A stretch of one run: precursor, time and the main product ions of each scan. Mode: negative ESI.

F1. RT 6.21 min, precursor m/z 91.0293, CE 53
m/z 91.0293 : 100, 75.6176 : 31, 71.4547 : 26, 55.6442 : 26, 78.5022 : 24, 62.0768 : 23

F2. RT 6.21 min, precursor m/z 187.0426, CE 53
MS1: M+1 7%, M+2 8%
m/z 187.0430 : 100, 115.0221 : 88, 175.0845 : 27, 51.9633 : 21, 58.0590 : 19

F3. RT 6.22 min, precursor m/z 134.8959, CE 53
m/z 134.8960 : 100, 99.9268 : 48, 96.9022 : 35, 63.9594 : 30

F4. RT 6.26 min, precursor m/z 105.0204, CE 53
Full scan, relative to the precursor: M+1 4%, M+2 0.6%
m/z 105.0206 : 100, 72.9933 : 37, 75.0090 : 31, 59.0137 : 21

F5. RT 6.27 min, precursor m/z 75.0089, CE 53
m/z 75.0091 : 100, 61.2636 : 24, 53.3320 : 23, 68.6632 : 23

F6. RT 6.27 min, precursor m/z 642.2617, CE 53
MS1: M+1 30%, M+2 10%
m/z 264.2923 : 100, 123.9421 : 95, 389.1904 : 88, 325.1269 : 87, 215.7966 : 86, 205.7563 : 85, 507.5108 : 84, 155.1639 : 79, 94.0856 : 76

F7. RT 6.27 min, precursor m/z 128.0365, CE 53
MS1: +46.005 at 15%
m/z 128.0366 : 100, 77.2188 : 51, 111.4060 : 48, 118.5864 : 48, 125.9349 : 46, 86.2790 : 46, 85.7582 : 45, 64.4267 : 44, 53.7915 : 44, 51.5151 : 43, 69.3959 : 41, 58.8442 : 40

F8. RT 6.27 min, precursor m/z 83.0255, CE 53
m/z 83.0256 : 100, 68.3727 : 32

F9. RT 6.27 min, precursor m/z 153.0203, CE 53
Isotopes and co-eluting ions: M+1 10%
m/z 109.0310 : 100, 108.0230 : 75, 91.9761 : 29, 124.8990 : 24, 105.0103 : 22

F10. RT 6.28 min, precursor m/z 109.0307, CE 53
m/z 109.0310 : 100, 60.4334 : 48, 85.1059 : 47, 72.3246 : 45

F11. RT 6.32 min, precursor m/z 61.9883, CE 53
m/z 61.9883 : 100

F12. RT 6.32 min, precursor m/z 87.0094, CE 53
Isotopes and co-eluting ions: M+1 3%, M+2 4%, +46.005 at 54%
m/z 87.0094 : 100, 73.1942 : 22, 65.3233 : 22, 52.6678 : 19

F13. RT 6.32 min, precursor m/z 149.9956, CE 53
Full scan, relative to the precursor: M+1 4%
m/z 149.9958 : 100, 106.0060 : 62, 108.1455 : 26, 91.9766 : 25

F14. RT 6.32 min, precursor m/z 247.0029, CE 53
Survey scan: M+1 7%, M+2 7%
m/z 247.0026 : 100, 167.0477 : 84, 123.0462 : 50, 109.0184 : 44, 91.0499 : 35, 79.9578 : 33

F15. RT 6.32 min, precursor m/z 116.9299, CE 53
m/z 99.9268 : 100, 116.9300 : 67, 73.0297 : 48, 54.0200 : 16, 51.9144 : 13

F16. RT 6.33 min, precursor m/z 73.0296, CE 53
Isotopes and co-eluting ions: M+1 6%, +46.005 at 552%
m/z 73.0295 : 100

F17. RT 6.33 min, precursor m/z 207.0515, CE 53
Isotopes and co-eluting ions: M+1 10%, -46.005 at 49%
m/z 112.0267 : 100, 101.9142 : 90, 69.0899 : 80, 54.9996 : 69, 53.0227 : 67, 54.0236 : 64

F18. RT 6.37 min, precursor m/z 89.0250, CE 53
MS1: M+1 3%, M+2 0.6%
m/z 89.0251 : 100, 71.0138 : 3, 87.0093 : 2

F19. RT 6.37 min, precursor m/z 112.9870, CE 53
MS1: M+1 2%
m/z 68.9957 : 100, 111.1196 : 13, 101.8795 : 13, 70.0046 : 13

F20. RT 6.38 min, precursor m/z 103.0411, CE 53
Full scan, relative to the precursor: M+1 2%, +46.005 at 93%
m/z 103.0412 : 100, 57.0344 : 85, 59.0136 : 84, 69.9219 : 34

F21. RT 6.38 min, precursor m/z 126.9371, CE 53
m/z 91.9730 : 100, 82.9467 : 74, 91.9782 : 40

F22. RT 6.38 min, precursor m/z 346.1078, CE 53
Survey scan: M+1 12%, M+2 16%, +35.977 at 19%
m/z 346.1081 : 100, 91.9744 : 33, 127.0529 : 32, 191.8036 : 29, 263.8167 : 26, 136.1687 : 24

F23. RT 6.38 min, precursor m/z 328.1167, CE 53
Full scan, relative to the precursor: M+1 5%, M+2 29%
m/z 155.4851 : 100, 243.2401 : 95, 97.8153 : 84, 119.3928 : 84, 91.1911 : 82, 55.6162 : 76, 62.5026 : 75, 51.5722 : 74

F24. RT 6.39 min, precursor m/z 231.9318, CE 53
m/z 134.4645 : 100, 210.6704 : 97, 204.4973 : 95, 62.5350 : 88, 67.3090 : 76

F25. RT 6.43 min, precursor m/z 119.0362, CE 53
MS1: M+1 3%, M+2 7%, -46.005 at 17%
m/z 119.0365 : 100, 72.9933 : 60, 91.9732 : 41, 75.0089 : 39, 91.9785 : 17

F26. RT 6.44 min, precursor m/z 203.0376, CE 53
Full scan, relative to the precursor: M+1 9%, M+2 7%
m/z 115.0219 : 100, 203.0379 : 60, 87.0573 : 24, 90.8968 : 18, 54.0439 : 16

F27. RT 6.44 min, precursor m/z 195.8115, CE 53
m/z 160.8430 : 100, 195.8113 : 40, 52.0747 : 25, 98.0119 : 23

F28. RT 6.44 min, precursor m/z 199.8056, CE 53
m/z 164.8373 : 100, 91.9726 : 91, 91.9773 : 84, 67.0257 : 66, 92.0645 : 66, 50.0450 : 61

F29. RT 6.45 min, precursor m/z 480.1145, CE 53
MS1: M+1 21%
m/z 61.9881 : 100, 91.9771 : 43, 91.9722 : 30, 66.9738 : 19, 84.0403 : 18, 55.8955 : 17

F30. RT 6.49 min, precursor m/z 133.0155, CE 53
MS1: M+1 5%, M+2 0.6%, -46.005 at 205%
m/z 115.0048 : 100, 71.0139 : 78, 133.0156 : 39, 72.9933 : 21, 89.0252 : 11

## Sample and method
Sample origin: Rattus norvegicus
MS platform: Thermo Q Exactive Orbitrap
Health: control (group housed)
Time: 3 weeks treatment
Material: serum
Dose: 15 mg/kg/day
Treatment: fluoxetine
This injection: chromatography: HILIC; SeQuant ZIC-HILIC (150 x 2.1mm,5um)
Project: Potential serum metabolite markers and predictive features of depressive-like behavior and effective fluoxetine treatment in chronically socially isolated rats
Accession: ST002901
